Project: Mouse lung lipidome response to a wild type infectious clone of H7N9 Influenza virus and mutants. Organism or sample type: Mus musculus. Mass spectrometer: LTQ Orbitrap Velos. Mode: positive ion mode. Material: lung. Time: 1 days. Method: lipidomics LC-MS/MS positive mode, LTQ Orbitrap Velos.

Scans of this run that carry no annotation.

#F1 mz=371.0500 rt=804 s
128.947 6
146.963 6
194.976 5
241.064 7
259.108 18
294.974 4
310.976 3
325.239 3
328.991 27
353.136 9
355.034 100
355.714 4

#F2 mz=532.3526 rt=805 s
319.108 5
375.170 100
431.233 82
487.295 30
532.350 5

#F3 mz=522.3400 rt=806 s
104.107 52
105.110 16
184.072 100
185.076 38
186.077 27
504.333 13
522.343 40

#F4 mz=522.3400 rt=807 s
184.053 26
185.063 8
186.056 5
502.410 5
503.389 46
504.388 100
505.366 3

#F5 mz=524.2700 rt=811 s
339.281 12
463.241 100
464.270 6
479.283 6
481.239 89
482.218 5
505.351 12
506.286 47

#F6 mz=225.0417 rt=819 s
97.098 7
99.041 4
105.129 4
121.128 3
127.049 3
137.089 5
139.085 5
149.147 5
151.118 6
165.141 25
167.091 4
169.137 4
179.161 31
181.147 3
183.073 26
189.186 32
197.245 7
207.244 99
208.131 3
208.997 100

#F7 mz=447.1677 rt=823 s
141.131 5
159.042 3
215.104 9
223.033 8
241.055 6
258.963 14
271.143 18
279.120 26
289.148 5
335.098 100
391.051 89
430.999 10

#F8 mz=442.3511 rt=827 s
109.115 3
137.157 4
145.119 11
221.255 12
239.218 29
242.168 6
245.268 6
263.262 9
270.294 12
271.182 20
281.234 4
316.229 6
337.226 3
365.267 3
379.292 15
383.348 19
396.448 5
397.327 100
424.302 20
425.338 12

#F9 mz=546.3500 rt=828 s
485.250 36
486.213 3
501.234 6
528.395 29
529.414 100

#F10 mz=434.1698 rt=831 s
297.022 25
322.962 7
371.145 17
378.055 4
387.450 4
389.028 100
416.299 7

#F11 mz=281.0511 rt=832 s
179.144 4
197.199 3
207.181 5
223.073 6
235.080 11
245.217 24
246.309 6
262.260 6
263.180 100
264.120 17

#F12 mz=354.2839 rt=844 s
103.062 100
175.070 73
309.137 6
336.171 9
337.187 37

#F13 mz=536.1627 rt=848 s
104.107 8
147.065 3
149.044 60
167.055 14
184.072 19
221.083 13
223.062 9
225.041 4
239.094 6
281.050 75
299.060 100
326.964 5
341.016 9
344.975 25
359.027 15
415.035 46

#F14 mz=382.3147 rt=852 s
103.020 100
175.064 52
220.166 4
281.180 3
301.293 3
319.227 8
322.185 7
337.248 39
340.410 6
346.404 6
364.278 26
365.312 13

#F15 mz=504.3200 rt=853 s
362.391 3
363.290 11
441.309 4
459.318 6
486.333 31
487.334 100

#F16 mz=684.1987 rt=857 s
149.044 29
167.054 7
184.073 6
221.083 39
223.062 9
225.042 28
239.093 20
281.050 14
285.008 22
295.100 4
299.061 17
341.016 67
355.068 60
359.027 100
400.984 11
418.994 8
429.086 38
474.999 5

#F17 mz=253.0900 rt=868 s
123.087 7
125.138 6
129.061 4
137.037 4
141.167 6
155.020 5
165.102 4
169.141 5
175.061 3
177.172 6
179.135 5
192.913 15
195.071 52
197.184 6
207.221 11
210.958 65
211.771 7
217.223 24
225.120 9
235.192 100

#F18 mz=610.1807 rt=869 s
149.044 15
184.072 12
221.083 28
239.093 13
266.997 4
281.050 14
285.008 30
299.060 19
344.974 5
355.068 100
400.983 12
415.034 9
418.993 8

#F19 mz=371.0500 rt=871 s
111.051 8
128.996 39
147.005 30
161.030 3
195.051 15
227.159 3
228.182 5
241.175 34
259.237 100
295.089 8
311.140 7
313.249 3
325.295 3
326.269 6
329.026 82
352.378 10
353.247 23
354.278 8
355.138 54

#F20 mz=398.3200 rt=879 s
85.072 17
144.104 3
146.991 7
199.078 5
227.132 8
237.197 9
271.248 4
272.080 6
299.177 32
300.000 3
314.044 3
335.215 17
337.973 7
339.189 100
340.207 10
341.018 3
352.315 7
353.302 41
356.995 4
363.253 3
380.224 24
381.319 19
389.379 8

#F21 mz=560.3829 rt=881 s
125.150 4
203.101 3
239.054 5
307.255 4
312.209 4
322.135 4
331.120 4
417.160 4
419.329 5
444.269 4
446.359 4
454.372 4
459.317 4
467.372 3
469.204 4
478.438 4
479.340 10
483.303 4
497.277 20
500.560 13
501.381 3
502.332 6
515.341 22
517.022 6
525.017 16
528.096 4
542.307 38
543.494 100

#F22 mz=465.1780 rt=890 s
331.178 5
387.230 72
409.123 23
420.438 4
433.151 100
433.825 7
447.479 7

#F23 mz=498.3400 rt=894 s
184.011 71
185.012 33
186.008 29
435.418 5
443.046 4
453.334 4
478.474 4
480.334 100
481.278 7

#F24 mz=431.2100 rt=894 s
95.025 4
98.984 12
140.986 1
161.072 4
161.096 1
208.952 4
210.949 2
225.043 16
225.066 6
281.129 1
311.293 1
320.918 1
337.191 3
343.014 1
361.024 1
431.209 100

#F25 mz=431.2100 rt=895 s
95.101 4
140.902 5
161.057 4
208.946 8
211.024 4
225.029 100
226.139 8
237.093 9
281.135 9
311.308 13
318.971 40
320.926 78
321.853 7
337.272 19
338.220 4
341.106 4
342.127 3
343.036 29
368.167 5
375.237 32
385.199 4
386.294 8
395.180 3
413.203 19
414.258 5

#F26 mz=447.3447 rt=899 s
99.132 12
141.041 78
149.003 7
183.050 7
275.209 3
289.065 100
307.105 46
333.313 3
343.189 8
349.246 4
353.180 26
354.214 4
383.890 5
387.112 4
389.289 4
390.159 4
391.139 52
391.991 7
402.207 9
405.025 5
411.370 4
415.230 3
429.233 32
430.449 13
431.133 59

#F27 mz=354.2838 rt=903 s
102.997 100
175.046 68
309.265 7
336.324 11
337.266 31

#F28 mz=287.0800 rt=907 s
175.128 4
176.998 100
198.168 4
205.037 7
223.080 4
224.921 6
227.061 15
229.102 5
241.194 5
244.123 4
245.123 4
255.186 11
269.172 35
270.190 17

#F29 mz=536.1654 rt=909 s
149.044 54
167.055 12
221.083 12
223.062 11
225.042 4
239.094 6
281.050 73
299.060 100
326.964 5
341.017 9
344.975 22
359.027 16
415.035 45

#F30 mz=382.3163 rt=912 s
103.057 100
175.075 41
284.260 6
308.068 4
319.168 4
322.149 6
324.358 5
327.271 4
337.068 32
364.351 34
365.297 18
